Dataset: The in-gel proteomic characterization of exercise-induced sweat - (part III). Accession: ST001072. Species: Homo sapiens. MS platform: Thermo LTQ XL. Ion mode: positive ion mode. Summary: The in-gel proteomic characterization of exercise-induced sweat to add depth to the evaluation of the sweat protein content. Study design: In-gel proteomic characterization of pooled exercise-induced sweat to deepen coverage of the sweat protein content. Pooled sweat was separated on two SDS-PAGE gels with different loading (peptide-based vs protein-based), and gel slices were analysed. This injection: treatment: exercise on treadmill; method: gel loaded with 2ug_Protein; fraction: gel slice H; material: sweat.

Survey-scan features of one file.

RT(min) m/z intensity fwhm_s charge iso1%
21.28 908.475 3.0e3 38 - -
21.28 487.065 2.6e3 46 - -
21.28 412.102 2.6e3 138 - -
21.41 545.768 1.1e4 46 2 42
21.53 722.321 6.4e3 77 - -
21.66 459.034 7.3e3 130 - -
21.66 816.350 5.4e3 47 - -
21.66 906.410 5.3e3 39 - -
21.66 813.108 4.9e3 107 - -
21.66 444.253 2.8e3 100 - -
21.79 467.970 4.8e3 107 - -
21.79 505.190 3.4e3 54 - -
21.92 1264.512 1.2e4 31 2 138
21.92 462.084 1.0e4 145 - -
21.92 718.311 2.9e3 47 - -
22.05 708.973 5.2e3 153 - -
22.05 614.025 3.9e3 62 - -
22.18 484.066 3.0e4 145 1 14
22.18 634.390 2.4e4 143 1 38
22.18 972.423 6.3e3 99 - -
22.18 394.145 5.4e3 139 - -
22.18 1103.463 5.3e3 54 - -
22.18 616.961 5.1e3 167 - -
22.18 444.074 3.8e3 107 - -
22.18 506.048 3.7e3 138 - -
22.18 489.951 3.0e3 70 - -
22.18 655.302 2.9e3 62 - -
22.31 488.979 9.0e3 152 - -
22.31 469.975 9.0e3 136 - -
22.31 500.997 6.7e3 122 - -
22.31 495.951 5.9e3 99 - -
22.31 457.055 5.8e3 107 - -
22.31 574.001 4.7e3 107 - -
22.31 486.042 4.6e3 93 - -
22.31 466.025 4.6e3 129 - -
22.31 447.032 3.5e3 77 - -
22.31 529.945 3.3e3 46 - -
22.31 584.241 3.1e3 107 - -
22.31 562.985 2.8e3 107 - -
22.44 474.977 2.9e4 159 1 14
22.44 466.997 2.2e4 144 - -
22.44 708.138 1.3e4 99 - -
22.44 473.969 1.1e4 121 - -
22.44 863.091 5.6e3 107 - -
22.44 858.135 4.1e3 99 - -
22.44 475.001 3.9e3 77 - -
22.44 488.999 3.8e3 76 - -
22.44 815.213 3.4e3 83 - -
22.57 508.985 8.1e3 122 - -
22.57 446.038 6.1e3 92 - -
22.57 630.956 4.7e3 107 - -
22.69 572.997 2.5e4 144 - -
22.69 487.003 2.0e4 137 - -
22.69 686.155 9.0e3 167 - -
22.69 594.980 7.3e3 130 - -
22.69 841.108 6.6e3 99 - -
22.69 427.005 5.7e3 136 - -
22.69 464.974 5.7e3 136 - -
22.69 468.993 5.5e3 61 - -
22.69 485.981 4.9e3 107 - -
22.69 437.053 4.2e3 160 - -
22.69 480.987 4.0e3 91 - -
22.69 484.973 3.7e3 68 - -
22.69 598.957 2.4e3 68 - -
22.82 423.053 2.1e4 144 - -
22.82 502.968 1.1e4 137 - -
22.82 494.981 8.4e3 136 - -
22.82 788.110 6.6e3 45 - -
22.82 467.017 6.5e3 137 - -
22.82 473.089 6.3e3 175 - -
22.82 516.962 4.6e3 61 - -
22.82 574.992 4.3e3 99 - -
22.82 500.031 4.0e3 123 - -
22.82 604.973 3.9e3 61 - -
22.82 885.073 3.8e3 76 - -
22.82 887.445 3.3e3 61 - -
22.95 354.140 8.1e3 59 - -
22.95 496.960 6.1e3 99 - -
22.95 724.937 6.1e3 122 - -
22.95 579.014 5.6e3 99 - -
22.95 859.893 5.1e3 30 - -
22.95 816.408 5.0e3 105 - -
22.95 1026.467 4.9e3 52 - -
22.95 623.276 3.0e3 45 - -
23.07 555.760 1.8e4 52 - -
23.07 702.133 8.6e3 128 - -
23.07 443.224 6.0e3 52 - -
23.07 626.917 3.6e3 114 - -
23.07 649.368 3.5e3 59 - -
23.20 383.007 1.5e4 144 - -
23.20 578.781 8.6e3 90 - -
23.20 502.994 5.2e3 99 - -
23.20 403.047 5.2e3 137 - -
23.20 518.941 3.9e3 107 - -
23.20 372.150 3.0e3 114 - -
23.32 422.061 1.4e4 136 - -
23.32 447.011 1.2e4 98 - -
23.32 807.396 5.8e3 60 - -
23.32 517.765 5.8e3 67 - -
23.32 855.527 4.3e3 30 - -
23.44 724.115 8.9e3 90 - -
23.44 476.972 5.0e3 137 - -
23.44 522.000 5.0e3 106 - -
23.44 651.144 4.2e3 74 - -
23.57 561.305 1.4e4 258 - -
23.57 523.254 1.1e4 91 - -
23.57 782.381 1.0e4 274 - -
23.57 577.246 4.6e3 52 - -
23.69 654.391 3.4e4 183 1 31
23.69 628.376 3.3e4 190 1 31
23.69 363.218 3.2e4 60 2 32
23.69 866.467 2.6e4 37 1 34
23.69 433.736 2.4e4 228 2 51
23.69 372.223 1.9e4 30 - -
23.69 443.738 1.3e4 22 - -
23.69 553.344 1.3e4 53 - -
23.69 895.418 1.3e4 137 - -
23.69 896.423 1.2e4 45 - -
23.69 560.316 1.1e4 387 - -
23.69 880.454 1.1e4 60 - -
23.69 446.019 8.9e3 159 - -
23.69 448.717 7.8e3 37 - -
23.69 442.275 5.6e3 45 - -
23.81 886.469 2.3e4 137 - -
23.81 684.819 2.2e4 30 - -
23.81 353.217 2.2e4 60 - -
23.81 682.386 2.1e4 106 - -
23.81 432.748 1.6e4 60 - -
23.81 371.228 1.3e4 258 - -
23.81 383.228 1.3e4 115 - -
23.81 821.784 1.2e4 30 - -
23.81 450.742 8.4e3 45 - -
23.81 539.778 7.5e3 67 - -
23.81 669.834 7.4e3 75 - -
23.81 641.668 7.2e3 98 - -
23.81 440.250 5.9e3 45 - -
23.81 402.245 4.4e3 37 - -
23.93 713.349 2.8e4 53 2 71
23.93 865.386 2.3e4 53 - -
23.93 550.474 9.2e3 53 - -
23.93 865.635 8.6e3 123 - -
23.93 369.231 8.3e3 60 - -
23.93 701.418 7.4e3 76 - -
23.93 679.882 6.7e3 53 - -
23.93 386.726 6.2e3 75 - -
23.93 444.584 4.9e3 68 - -
24.06 592.306 1.5e4 31 - -
24.06 541.018 1.2e4 85 - -
24.06 355.233 7.4e3 60 - -
24.06 994.445 7.2e3 60 - -
24.06 458.259 6.6e3 68 - -
24.06 482.267 4.2e3 60 - -
24.06 423.728 3.8e3 83 - -
24.19 620.526 1.4e4 61 - -
24.19 641.334 1.1e4 136 - -
24.19 824.388 9.5e3 46 - -
24.19 749.320 5.4e3 38 - -
24.19 411.723 4.1e3 60 - -
24.32 629.818 1.5e4 53 - -
24.45 699.413 2.7e4 220 1 34
24.45 733.386 2.3e4 115 - -
24.45 879.178 1.4e4 85 - -
24.45 901.161 1.4e4 85 - -
24.45 558.288 1.1e4 100 - -
24.45 407.225 8.4e3 69 - -
24.45 367.198 4.8e3 46 - -
24.57 834.379 2.5e4 46 - -
24.57 454.266 1.8e4 228 - -
24.57 685.153 1.7e4 53 - -
24.57 753.422 1.1e4 236 - -
24.70 816.617 2.7e4 38 - -
24.70 647.265 2.2e4 115 - -
24.70 834.629 1.9e4 54 - -
24.70 369.176 1.8e4 92 - -
24.70 999.482 1.7e4 123 - -
24.70 1129.530 1.5e4 198 - -
24.70 416.260 1.3e4 213 - -
24.70 948.414 1.2e4 46 - -
24.70 856.628 1.2e4 46 - -
24.70 413.167 9.6e3 100 - -
24.70 764.854 9.3e3 100 - -
24.70 488.282 8.8e3 151 - -
24.70 509.233 8.2e3 54 - -
24.70 597.334 8.1e3 68 - -
24.70 656.305 7.6e3 77 - -
24.70 618.305 6.4e3 70 - -
24.70 704.393 5.6e3 100 - -
24.83 576.228 2.7e4 85 - -
24.83 805.334 1.8e4 100 - -
24.83 974.777 1.2e4 92 - -
24.83 456.208 8.3e3 85 - -
24.83 558.790 8.3e3 108 - -
24.95 893.646 1.7e4 77 - -
24.95 505.191 1.7e4 130 - -
24.95 893.395 1.4e4 38 - -
24.95 795.364 6.8e3 54 - -
24.95 940.427 6.6e3 107 - -
24.95 657.804 5.7e3 61 - -
25.08 511.598 1.9e4 62 - -
25.08 565.307 1.9e4 92 - -
